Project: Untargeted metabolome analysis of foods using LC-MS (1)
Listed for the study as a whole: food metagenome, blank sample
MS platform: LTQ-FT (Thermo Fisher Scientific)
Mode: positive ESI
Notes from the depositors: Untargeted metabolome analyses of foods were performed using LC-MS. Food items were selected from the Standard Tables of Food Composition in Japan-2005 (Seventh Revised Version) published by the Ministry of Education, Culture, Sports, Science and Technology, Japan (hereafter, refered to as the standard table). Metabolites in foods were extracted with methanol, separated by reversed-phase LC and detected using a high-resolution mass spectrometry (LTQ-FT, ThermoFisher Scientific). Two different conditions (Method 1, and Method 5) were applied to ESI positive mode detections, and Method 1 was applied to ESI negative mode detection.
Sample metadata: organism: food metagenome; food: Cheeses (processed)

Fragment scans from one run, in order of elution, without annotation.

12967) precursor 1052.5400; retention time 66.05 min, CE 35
MZ: 491.3173; 562.3792; 570.3114; 735.4525; 806.4615; 887.5024
int: 15; 4; 14; 100; 19; 54

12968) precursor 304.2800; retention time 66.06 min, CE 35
MZ: 122.1186; 168.9875; 187.0004; 254.8210; 262.9001; 268.2618; 269.0033; 286.2897; 287.0780; 290.7988
int: 41; 18; 11; 26; 10; 33; 14; 100; 17; 12

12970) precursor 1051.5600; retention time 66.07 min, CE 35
MZ: 572.9199; 794.3081; 901.6106; 902.6256; 934.1587; 938.4840; 995.2003; 1020.7845; 1034.4751; 1043.2539
int: 34; 38; 71; 45; 91; 100; 77; 32; 37; 68

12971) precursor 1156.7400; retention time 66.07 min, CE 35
MZ: 583.1654; 640.3627; 661.0390; 682.5730; 858.9672; 868.5881; 876.4884; 973.0923; 1065.7517; 1078.8406
int: 36; 24; 38; 100; 24; 28; 38; 29; 67; 33

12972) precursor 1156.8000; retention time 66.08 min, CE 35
MZ: 622.4750; 654.1490; 875.6603; 894.7321; 942.4954; 1007.6207; 1138.5715
int: 28; 46; 88; 100; 30; 56; 59

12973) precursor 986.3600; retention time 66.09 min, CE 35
MZ: 793.0466; 848.0614; 898.7152; 915.2405; 923.3628; 931.7838; 943.8083; 956.6696; 958.2186; 962.0686
int: 67; 55; 51; 83; 100; 51; 64; 44; 52; 44

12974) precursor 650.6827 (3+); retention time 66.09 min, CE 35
MZ: 568.9655; 632.4524; 817.2816; 818.2399; 852.5798; 853.3221; 1919.6830; 1936.8512; 1937.9231; 1943.2443
int: 30; 9; 94; 13; 100; 98; 40; 14; 16; 9

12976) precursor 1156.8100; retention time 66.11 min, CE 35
MZ: 359.9361; 515.6031; 883.5540; 1001.9509; 1068.4147; 1084.2712; 1097.1455; 1116.5493; 1120.1613; 1140.4917
int: 14; 16; 32; 25; 17; 25; 32; 36; 39; 100

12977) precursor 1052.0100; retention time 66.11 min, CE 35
MZ: 459.8498; 735.6306; 860.0659; 887.1034; 920.7013; 939.4119; 970.9429; 1005.1549; 1021.8480; 1035.7649
int: 19; 100; 16; 34; 71; 32; 32; 72; 38; 86

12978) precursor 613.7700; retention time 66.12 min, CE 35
MZ: 385.4721; 436.6553; 481.9666; 513.0625; 539.7707; 548.6895; 556.1614; 595.6129; 596.4542; 612.0263
int: 26; 33; 44; 29; 40; 100; 79; 36; 35; 27

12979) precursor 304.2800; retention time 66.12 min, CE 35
MZ: 121.9684; 256.2356; 272.8920; 286.3191; 286.9522
int: 10; 100; 5; 23; 7

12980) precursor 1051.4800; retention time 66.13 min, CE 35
MZ: 614.3485; 624.5347; 628.4403; 669.1106; 808.0924; 829.7456; 948.0719; 953.2986; 1023.2671; 1033.0559
int: 16; 8; 22; 16; 21; 36; 23; 62; 100; 12

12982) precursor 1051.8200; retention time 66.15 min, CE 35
MZ: 920.3004; 948.2548; 953.8754; 964.8696; 985.6626; 987.1462; 993.5126; 1021.9454; 1022.6346; 1033.2860
int: 56; 32; 42; 62; 82; 54; 68; 100; 37; 37

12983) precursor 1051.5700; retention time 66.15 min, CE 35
MZ: 679.4999; 804.7397; 838.5227; 926.0963; 1033.4475
int: 22; 100; 14; 29; 9

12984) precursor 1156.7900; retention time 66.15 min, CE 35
MZ: 583.5588; 664.7264; 695.5374; 865.8949; 1074.8331; 1097.9258; 1120.4099; 1124.6440
int: 12; 18; 10; 9; 41; 100; 18; 19

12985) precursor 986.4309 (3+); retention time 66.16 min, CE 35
MZ: 992.7499; 1053.0607; 1902.9304; 1938.8500; 1960.8752; 1974.2821; 1976.9285; 1989.2701; 1992.1375; 1997.9049
int: 19; 11; 17; 49; 11; 100; 10; 16; 24; 18

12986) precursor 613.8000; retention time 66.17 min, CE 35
MZ: 221.2173; 447.0309; 506.5758; 515.7176; 539.1771; 556.3555; 577.2462; 578.3500; 591.3214; 595.5027
int: 26; 29; 32; 96; 44; 37; 65; 37; 23; 100

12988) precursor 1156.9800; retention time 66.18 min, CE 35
MZ: 682.3272; 854.1499; 1031.8335; 1063.2526; 1065.2131; 1093.5835; 1119.1926; 1122.7516; 1123.6097; 1138.5923
int: 54; 21; 58; 90; 27; 78; 25; 100; 21; 20

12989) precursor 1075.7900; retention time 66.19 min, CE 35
MZ: 585.1595; 810.2551; 831.4537; 863.0231; 866.2305; 882.5345; 901.8269; 981.1099; 1002.2123; 1053.7109
int: 19; 32; 29; 32; 46; 22; 57; 100; 23; 33

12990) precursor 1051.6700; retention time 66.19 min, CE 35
MZ: 451.4159; 508.4210; 684.9596; 854.5035; 888.4220; 968.1766; 977.8217; 1000.1594; 1002.2085; 1008.3416
int: 18; 53; 24; 59; 24; 100; 18; 36; 73; 26

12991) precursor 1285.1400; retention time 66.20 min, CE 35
MZ: 853.2133; 887.7062; 1018.3234; 1132.4182; 1185.7942; 1201.4686; 1225.5735; 1226.5234; 1257.4999; 1267.0452
int: 28; 22; 24; 47; 29; 35; 65; 32; 100; 87

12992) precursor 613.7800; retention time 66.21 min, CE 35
MZ: 445.0729; 476.5195; 498.3499; 507.5837; 561.8793; 577.8682; 580.0751; 596.3793; 598.9221; 600.8926
int: 52; 31; 29; 49; 86; 100; 24; 97; 23; 39

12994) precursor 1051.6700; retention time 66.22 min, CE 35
MZ: 561.3199; 636.6023; 731.8628; 789.4812; 790.8088; 888.3988; 920.5175; 997.8359; 1019.6034; 1025.7203
int: 19; 20; 20; 31; 18; 89; 98; 17; 100; 73

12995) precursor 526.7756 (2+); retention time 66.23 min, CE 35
MZ: 444.2642; 469.4626; 491.4285; 508.6517; 562.3152; 582.4357; 740.5042; 788.4009; 809.5937; 887.5339
int: 27; 22; 75; 23; 46; 29; 31; 19; 25; 100

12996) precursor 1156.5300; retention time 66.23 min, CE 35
MZ: 418.4416; 472.3946; 682.1970; 889.2504; 896.7101; 1007.1743; 1007.8871; 1017.3873; 1095.9719; 1137.9780
int: 47; 33; 80; 48; 33; 100; 94; 44; 31; 44

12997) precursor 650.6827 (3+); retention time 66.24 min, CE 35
MZ: 246.9347; 568.9819; 817.2332; 852.7525; 1893.7704; 1900.4841; 1918.4651; 1931.3126; 1945.4647; 1951.9862
int: 10; 37; 69; 100; 48; 29; 71; 7; 45; 7

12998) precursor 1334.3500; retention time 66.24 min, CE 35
MZ: 1115.0178; 1151.8502; 1248.1141; 1266.5236; 1279.0214; 1298.7396; 1303.4623; 1305.2681; 1313.7864; 1315.6626
int: 46; 38; 49; 69; 82; 42; 39; 70; 45; 100

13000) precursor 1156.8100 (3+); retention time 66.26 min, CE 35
MZ: 1164.8182; 1181.9641; 1202.4871; 1873.2323; 1890.5222; 1894.4581; 1983.6456; 1987.6361; 1993.9187; 1997.8108
int: 11; 9; 9; 21; 16; 11; 10; 100; 47; 11

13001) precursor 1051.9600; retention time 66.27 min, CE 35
MZ: 471.0735; 534.4634; 735.4755; 843.5022; 850.9788; 905.4631; 920.6232; 926.0288; 969.2159; 1033.3136
int: 23; 24; 76; 99; 37; 49; 100; 41; 30; 29

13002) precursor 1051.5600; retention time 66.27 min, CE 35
MZ: 773.3458; 856.0961; 879.6587; 917.9517; 921.8037; 989.4271; 1003.2913; 1019.6589
int: 19; 99; 26; 100; 6; 20; 44; 36

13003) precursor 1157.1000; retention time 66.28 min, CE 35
MZ: 586.6474; 618.4700; 731.8232; 896.2198; 975.4991; 1007.6187; 1118.7219; 1134.9966; 1135.7526; 1140.4301
int: 9; 7; 8; 11; 9; 8; 9; 100; 14; 17

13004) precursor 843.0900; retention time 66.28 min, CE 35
MZ: 532.7274; 665.1481; 680.9100; 735.9590; 737.5566; 804.1550; 805.6400; 809.7758; 823.0803; 825.6614
int: 100; 30; 33; 86; 86; 21; 28; 63; 41; 30

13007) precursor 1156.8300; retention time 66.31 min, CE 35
MZ: 497.9589; 601.1188; 682.4294; 825.8219; 907.7213; 982.0952; 991.0957; 1007.6282; 1122.5281; 1127.2080
int: 15; 17; 38; 23; 16; 18; 19; 52; 26; 100

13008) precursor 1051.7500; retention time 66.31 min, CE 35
MZ: 750.6296; 779.7897; 920.0874; 920.9052; 1005.6746; 1013.0391; 1034.2301; 1035.0746
int: 64; 100; 73; 91; 17; 69; 13; 86

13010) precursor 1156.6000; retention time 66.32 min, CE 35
MZ: 434.1217; 475.2063; 552.3110; 682.1793; 746.1118; 959.5742; 1007.6113; 1024.2017; 1124.1836; 1139.0078
int: 20; 15; 27; 28; 28; 42; 69; 20; 100; 19

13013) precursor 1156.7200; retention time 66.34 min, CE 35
MZ: 342.1580; 524.2753; 583.6018; 603.1329; 682.4178; 899.9617; 926.1671; 1034.9845; 1129.0015; 1141.4236
int: 49; 39; 29; 45; 64; 58; 100; 42; 95; 29

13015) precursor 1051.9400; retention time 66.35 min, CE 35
MZ: 594.4236; 818.2583; 884.2042; 886.0701; 895.8707; 936.5692; 971.2218; 1008.8091; 1033.5338; 1035.4580
int: 61; 26; 40; 45; 39; 56; 100; 60; 54; 76

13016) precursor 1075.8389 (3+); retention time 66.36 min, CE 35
MZ: 1697.5920; 1844.6166; 1855.9016; 1901.1278; 1925.4695; 1937.1566; 1947.5834; 1958.5852; 1967.5299; 1972.4319
int: 53; 21; 88; 75; 66; 32; 69; 100; 37; 23

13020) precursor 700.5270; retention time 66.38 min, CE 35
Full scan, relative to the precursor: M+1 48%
MZ: 266.2274; 337.2419; 364.4239; 445.3370; 539.5356; 682.3182; 686.1126
int: 11; 23; 100; 4; 6; 15; 8

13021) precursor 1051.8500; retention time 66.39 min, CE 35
MZ: 326.1180; 597.3943; 640.5424; 743.2387; 888.0775; 927.7841; 992.7146; 1022.8596; 1033.9545; 1034.8145
int: 30; 33; 33; 26; 45; 41; 66; 100; 44; 32

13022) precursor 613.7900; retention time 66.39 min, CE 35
MZ: 499.5665; 520.4047; 530.9100; 533.0546; 538.4296; 556.2319; 576.7018; 578.0557; 595.4572; 596.2888
int: 41; 77; 100; 40; 28; 33; 39; 35; 89; 29

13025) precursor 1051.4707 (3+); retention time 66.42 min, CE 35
MZ: 1887.5690; 1944.6785; 1951.4677; 1961.6837; 1968.0808; 1980.2576; 1981.2410; 1983.3997; 1988.6566; 1994.3041
int: 51; 57; 57; 100; 78; 99; 45; 48; 58; 32

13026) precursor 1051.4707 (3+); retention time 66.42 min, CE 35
MZ: 1736.7784; 1847.2015; 1915.8461; 1974.4159; 1983.3556; 1983.9789; 1987.6508; 1990.1554; 1992.5504; 1999.9279
int: 17; 61; 10; 30; 39; 100; 28; 18; 9; 42

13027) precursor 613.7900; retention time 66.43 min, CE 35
MZ: 297.3008; 430.0948; 466.3121; 492.3031; 525.8004; 565.4214; 567.2569; 570.3057; 595.5466; 596.5978
int: 20; 24; 31; 40; 29; 70; 33; 30; 100; 18

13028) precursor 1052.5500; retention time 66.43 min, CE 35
MZ: 491.3210; 552.9180; 570.2147; 735.4452; 770.3513; 788.2031; 806.1182; 816.5229; 887.5455; 1039.3217
int: 19; 6; 22; 100; 15; 6; 12; 10; 59; 25

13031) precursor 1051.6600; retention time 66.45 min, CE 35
MZ: 742.2830; 830.5955; 891.8048; 926.1935; 984.0483; 988.5449; 1001.8745; 1019.7395; 1024.3750; 1035.1184
int: 37; 100; 28; 20; 21; 30; 41; 21; 34; 20

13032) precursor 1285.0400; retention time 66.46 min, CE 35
MZ: 816.1588; 906.1696; 1027.9431; 1123.3597; 1190.8164; 1221.9811; 1245.6746; 1250.6132; 1255.8110; 1258.1003
int: 34; 24; 30; 100; 78; 55; 58; 73; 48; 43

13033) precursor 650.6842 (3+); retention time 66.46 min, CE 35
MZ: 246.9914; 568.6843; 817.0754; 817.6967; 852.7208; 1810.9885; 1880.7469; 1911.1980; 1943.9274; 1951.0773
int: 6; 16; 69; 19; 100; 13; 10; 24; 32; 12

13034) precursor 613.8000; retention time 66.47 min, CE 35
MZ: 321.6981; 420.8221; 433.1193; 479.4436; 530.8596; 556.8423; 570.3073; 577.9677; 595.2892; 596.3638
int: 51; 98; 29; 41; 62; 96; 42; 34; 100; 35

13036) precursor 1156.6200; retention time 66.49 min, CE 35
MZ: 437.3188; 603.4355; 682.4120; 713.5662; 990.7421; 1007.7173; 1084.4187; 1138.3757; 1139.5627
int: 19; 12; 10; 8; 24; 19; 100; 19; 24

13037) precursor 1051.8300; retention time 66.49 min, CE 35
MZ: 326.2826; 344.3105; 628.2020; 935.5201; 945.0865; 967.6116; 1018.8796; 1034.7280
int: 34; 13; 16; 19; 36; 100; 10; 8

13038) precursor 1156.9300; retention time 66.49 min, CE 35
MZ: 395.6628; 486.6866; 513.6514; 514.4260; 583.2341; 680.4753; 826.5660; 1057.2629; 1115.1068; 1132.2980
int: 28; 72; 39; 38; 32; 38; 27; 100; 31; 47

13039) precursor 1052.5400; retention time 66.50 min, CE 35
MZ: 326.2480; 491.2371; 562.1052; 570.4734; 735.3450; 788.5028; 806.4736; 887.5452; 1023.1876; 1034.6152
int: 4; 15; 7; 7; 100; 7; 44; 48; 10; 10

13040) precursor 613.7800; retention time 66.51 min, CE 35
MZ: 454.0354; 478.4613; 479.4469; 500.3704; 552.3583; 555.9308; 578.1689; 583.0612; 590.7123; 595.1420
int: 33; 34; 39; 36; 23; 31; 21; 30; 42; 100

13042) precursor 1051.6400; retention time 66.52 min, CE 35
MZ: 771.4315; 812.0399; 842.4746; 880.1031; 892.6516; 955.5959; 964.0842; 965.0763; 990.2639; 1033.8907
int: 34; 83; 26; 20; 51; 58; 100; 32; 38; 28

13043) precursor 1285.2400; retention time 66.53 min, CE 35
MZ: 424.3362; 714.6227; 1022.4758; 1096.7388; 1126.1748; 1152.2480; 1190.0336; 1221.9397; 1226.6418; 1228.8911
int: 23; 20; 10; 31; 35; 18; 16; 83; 100; 16

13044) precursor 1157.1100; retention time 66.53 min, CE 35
MZ: 682.5184; 708.4829; 750.7126; 954.6216; 955.4255; 957.9437; 1007.7401; 1030.1583; 1081.7996; 1120.9966
int: 54; 42; 35; 72; 49; 45; 53; 100; 68; 45

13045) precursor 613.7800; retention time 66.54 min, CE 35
MZ: 379.0114; 411.0206; 492.5701; 500.3923; 552.0043; 556.6894; 577.2689; 590.9772; 595.4797; 599.5333
int: 43; 30; 45; 76; 47; 34; 52; 100; 36; 49

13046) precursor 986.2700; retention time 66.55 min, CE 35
MZ: 634.3397; 683.4062; 791.9777; 855.8025; 863.3734; 867.5353; 897.3680; 931.9275; 949.3492; 970.5248
int: 19; 15; 21; 40; 16; 32; 20; 41; 33; 100

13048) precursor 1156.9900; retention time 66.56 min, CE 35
MZ: 472.5510; 583.4335; 603.4535; 665.7263; 682.5161; 969.3586; 1007.8483; 1068.1454; 1084.4880; 1133.7831
int: 30; 49; 18; 23; 23; 21; 33; 28; 60; 100

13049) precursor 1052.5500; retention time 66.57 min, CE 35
MZ: 491.2975; 562.3977; 570.3950; 735.3091; 788.3428; 806.5067; 859.2874; 887.3538; 937.6198; 1006.5610
int: 9; 6; 15; 100; 12; 25; 7; 45; 6; 6

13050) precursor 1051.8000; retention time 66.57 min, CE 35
MZ: 515.3391; 803.3623; 937.6451; 963.9711; 976.4423; 978.9722; 987.3564; 988.0493; 1033.3210; 1035.8149
int: 33; 74; 48; 100; 93; 57; 60; 67; 39; 35

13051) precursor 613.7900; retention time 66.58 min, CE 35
MZ: 363.9340; 389.2896; 526.0095; 545.3502; 567.9247; 568.7429; 585.2518; 594.8688; 596.3706; 604.4883
int: 43; 36; 100; 27; 61; 68; 59; 29; 46; 20

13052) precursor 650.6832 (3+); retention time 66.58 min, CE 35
MZ: 247.0978; 509.6205; 544.9465; 568.8604; 816.9511; 817.5816; 852.7402; 1879.1324; 1922.9711; 1925.4929
int: 8; 7; 7; 25; 50; 30; 100; 10; 6; 7

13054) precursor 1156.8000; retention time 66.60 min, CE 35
MZ: 548.0676; 640.6254; 682.7858; 779.4653; 781.2054; 813.2129; 960.8218; 1007.5382; 1113.7903; 1114.9126
int: 88; 53; 100; 77; 87; 75; 94; 66; 70; 92

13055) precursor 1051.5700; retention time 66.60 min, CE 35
MZ: 514.7411; 603.6396; 797.5826; 888.5248; 995.1665
int: 18; 32; 100; 75; 67

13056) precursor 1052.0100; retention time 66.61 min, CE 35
MZ: 421.2652; 587.5099; 735.3044; 763.2336; 805.9429; 861.9030; 887.4370; 942.1321; 954.3972
int: 21; 59; 18; 83; 12; 14; 100; 56; 71

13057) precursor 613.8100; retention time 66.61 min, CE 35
MZ: 338.0084; 413.2583; 456.9622; 469.1231; 476.8262; 508.7737; 530.3839; 578.1271; 595.3022; 596.0783
int: 15; 13; 14; 12; 17; 19; 12; 21; 100; 27

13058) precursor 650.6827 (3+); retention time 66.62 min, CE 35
MZ: 247.1578; 568.9190; 816.9813; 817.6359; 818.3480; 852.7866; 853.5494; 1866.9142; 1939.1810; 1942.8021
int: 5; 18; 23; 38; 5; 100; 19; 17; 6; 64

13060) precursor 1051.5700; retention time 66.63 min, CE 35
MZ: 822.5564; 863.4725; 886.0293; 923.6204; 948.7439; 949.4104; 954.3591; 980.3928; 981.5200; 982.4742
int: 13; 14; 21; 26; 18; 11; 48; 12; 100; 19

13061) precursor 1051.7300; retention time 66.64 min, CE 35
MZ: 326.1962; 717.0461; 878.5521; 928.4047; 929.6691; 958.6841; 1008.0026; 1024.3208; 1030.6726; 1037.6851
int: 35; 27; 20; 59; 32; 38; 76; 100; 56; 61

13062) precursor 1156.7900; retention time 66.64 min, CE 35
MZ: 603.2013; 682.5543; 712.4334; 846.9261; 908.7600; 960.5791; 979.6748; 1007.5485; 1058.5076; 1112.9626
int: 27; 57; 20; 17; 19; 31; 56; 100; 20; 30

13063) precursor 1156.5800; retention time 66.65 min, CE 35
MZ: 455.4157; 883.3719; 901.0829; 1007.6045; 1012.1227; 1019.6602; 1026.4143; 1060.4137; 1084.0038; 1116.8438
int: 11; 23; 21; 50; 74; 79; 17; 24; 21; 100

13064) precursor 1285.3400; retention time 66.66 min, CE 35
MZ: 676.1234; 714.7185; 875.1454; 1034.2605; 1097.6737; 1130.4225; 1192.0681; 1197.8523; 1212.7838; 1267.0160
int: 20; 24; 14; 31; 17; 52; 16; 20; 16; 100

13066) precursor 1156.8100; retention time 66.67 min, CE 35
MZ: 413.0450; 475.5408; 480.2727; 682.6736; 891.5829; 902.5243; 1003.7329; 1075.6713; 1138.4274; 1139.5173
int: 39; 46; 27; 100; 26; 39; 43; 83; 37; 94

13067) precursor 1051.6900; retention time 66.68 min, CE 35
MZ: 338.1497; 360.7572; 892.1045; 914.1952; 946.5814; 953.5552; 1028.7087; 1033.4199; 1036.4611; 1037.3430
int: 28; 58; 100; 18; 36; 27; 26; 23; 36; 22

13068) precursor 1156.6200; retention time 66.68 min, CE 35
MZ: 665.3256; 682.5388; 911.3275; 980.0593; 1007.6035; 1009.3433; 1137.5848
int: 11; 96; 38; 11; 76; 44; 100

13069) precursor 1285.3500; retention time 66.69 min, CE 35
MZ: 774.0714; 875.4878; 1052.3950; 1145.3475; 1193.3247; 1201.0167; 1252.8840; 1261.1708; 1263.8411; 1271.1211
int: 27; 32; 23; 39; 29; 27; 100; 39; 32; 79

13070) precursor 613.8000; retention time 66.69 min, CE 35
MZ: 317.3940; 400.1277; 492.1066; 518.4084; 531.6204; 553.3489; 578.1030; 585.5314; 595.0281; 596.6934
int: 40; 40; 38; 34; 71; 91; 46; 55; 100; 38

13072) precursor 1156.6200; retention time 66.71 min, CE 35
MZ: 492.0969; 686.8209; 853.7854; 894.7015; 932.4071; 953.1904; 1019.9147; 1023.2317; 1074.7729; 1093.6606
int: 59; 24; 25; 16; 47; 71; 59; 38; 73; 100

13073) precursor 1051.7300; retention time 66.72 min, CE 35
MZ: 452.3712; 778.6730; 782.0824; 791.3971; 838.7362; 879.8181; 885.5635; 995.6489; 1003.8833; 1025.6155
int: 22; 20; 79; 30; 41; 100; 26; 55; 46; 41

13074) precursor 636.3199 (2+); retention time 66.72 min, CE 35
MZ: 466.1283; 491.4163; 537.1929; 553.7943; 720.9869; 735.3730; 753.4823; 806.3755; 905.3682; 1106.2217
int: 77; 30; 71; 84; 25; 85; 21; 100; 30; 99

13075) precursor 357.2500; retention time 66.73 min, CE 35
MZ: 321.3019; 339.2307
int: 10; 100

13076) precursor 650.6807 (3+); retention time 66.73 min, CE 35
MZ: 247.0798; 568.9020; 695.3939; 817.1163; 817.8322; 852.6315; 1907.7111; 1921.1447; 1940.8435; 1947.5802
int: 8; 13; 5; 36; 10; 100; 5; 5; 44; 17

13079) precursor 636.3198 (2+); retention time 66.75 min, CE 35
MZ: 367.1926; 466.1206; 537.2248; 553.8661; 618.6497; 735.3968; 796.7030; 806.4836; 905.5707; 1106.2593
int: 11; 41; 53; 22; 14; 49; 9; 52; 8; 100

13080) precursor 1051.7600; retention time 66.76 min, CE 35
MZ: 778.7542; 807.9642; 885.0061; 918.1251; 920.6696; 964.0745; 1005.3674; 1006.0557; 1018.7910; 1027.2336
int: 18; 25; 12; 20; 15; 13; 38; 10; 100; 32

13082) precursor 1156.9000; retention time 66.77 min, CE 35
MZ: 585.6617; 654.3499; 672.2706; 714.5214; 871.2042; 1007.4614; 1022.1494; 1122.6425; 1129.9844; 1130.9401
int: 9; 10; 41; 14; 32; 49; 21; 100; 34; 11

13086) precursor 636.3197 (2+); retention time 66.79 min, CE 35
MZ: 466.2223; 537.1598; 553.6873; 570.4073; 611.9485; 698.5982; 735.3748; 806.4341; 905.4536; 1106.2123
int: 46; 48; 28; 12; 15; 12; 61; 50; 11; 100

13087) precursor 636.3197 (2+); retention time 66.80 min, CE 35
MZ: 466.1341; 537.2753; 553.8305; 735.3956; 806.4032; 807.6158; 905.3903; 1007.3608; 1106.3265; 1107.3662
int: 71; 100; 55; 91; 59; 23; 25; 18; 88; 48

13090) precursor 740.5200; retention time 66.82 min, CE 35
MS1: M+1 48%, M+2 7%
MZ: 599.5400
int: 100

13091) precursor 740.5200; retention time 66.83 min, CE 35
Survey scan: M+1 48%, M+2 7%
MZ: 599.7631; 600.6480; 710.7160
int: 39; 100; 5

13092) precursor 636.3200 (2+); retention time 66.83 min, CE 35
MZ: 466.1089; 537.1253; 553.9063; 735.3991; 782.2595; 806.4335; 807.4415; 905.4460; 1106.3226; 1107.4808
int: 46; 46; 63; 60; 12; 48; 18; 17; 100; 44

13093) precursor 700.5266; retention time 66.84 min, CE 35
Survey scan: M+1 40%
MZ: 266.3038; 337.3734; 364.2830; 559.4300; 613.7585; 682.6622
int: 18; 28; 100; 6; 5; 13

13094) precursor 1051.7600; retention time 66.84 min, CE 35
MZ: 778.6619; 862.5197; 879.5178; 920.0884; 951.6035; 957.5453; 964.3534; 987.2307; 1014.5337; 1035.8906
int: 53; 48; 50; 99; 75; 100; 71; 72; 50; 65

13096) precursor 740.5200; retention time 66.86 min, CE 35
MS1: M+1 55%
MZ: 599.4964
int: 100

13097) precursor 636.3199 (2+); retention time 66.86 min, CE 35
MZ: 466.2138; 537.1851; 538.3597; 553.9589; 570.3525; 735.4211; 806.4800; 807.4986; 1106.2142; 1107.3796
int: 49; 88; 23; 80; 14; 86; 72; 17; 100; 32

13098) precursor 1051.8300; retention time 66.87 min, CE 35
MZ: 551.4765; 837.2715; 839.2379; 855.7455; 860.1344; 880.1316; 888.8228; 958.7856; 1034.8369
int: 16; 43; 21; 69; 100; 36; 26; 34; 20

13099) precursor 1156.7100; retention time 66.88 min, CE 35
MZ: 682.5398; 781.4258; 918.8440; 1007.4847; 1057.6301; 1058.9846; 1107.3030; 1115.1870; 1120.1565; 1140.7385
int: 69; 55; 100; 92; 49; 42; 95; 85; 72; 97

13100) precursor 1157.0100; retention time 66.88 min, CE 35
MZ: 835.9441; 945.2887; 1007.6157; 1034.7609; 1078.9921; 1127.9127; 1128.7036; 1133.4082; 1134.9524; 1138.3745
int: 40; 88; 44; 34; 53; 45; 96; 54; 50; 100

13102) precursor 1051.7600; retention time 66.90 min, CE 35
MZ: 451.2833; 678.3333; 726.0240; 888.4093; 915.1299; 920.6960; 928.9220; 982.5764; 1011.3550; 1035.6465
int: 10; 13; 19; 25; 39; 13; 26; 52; 48; 100
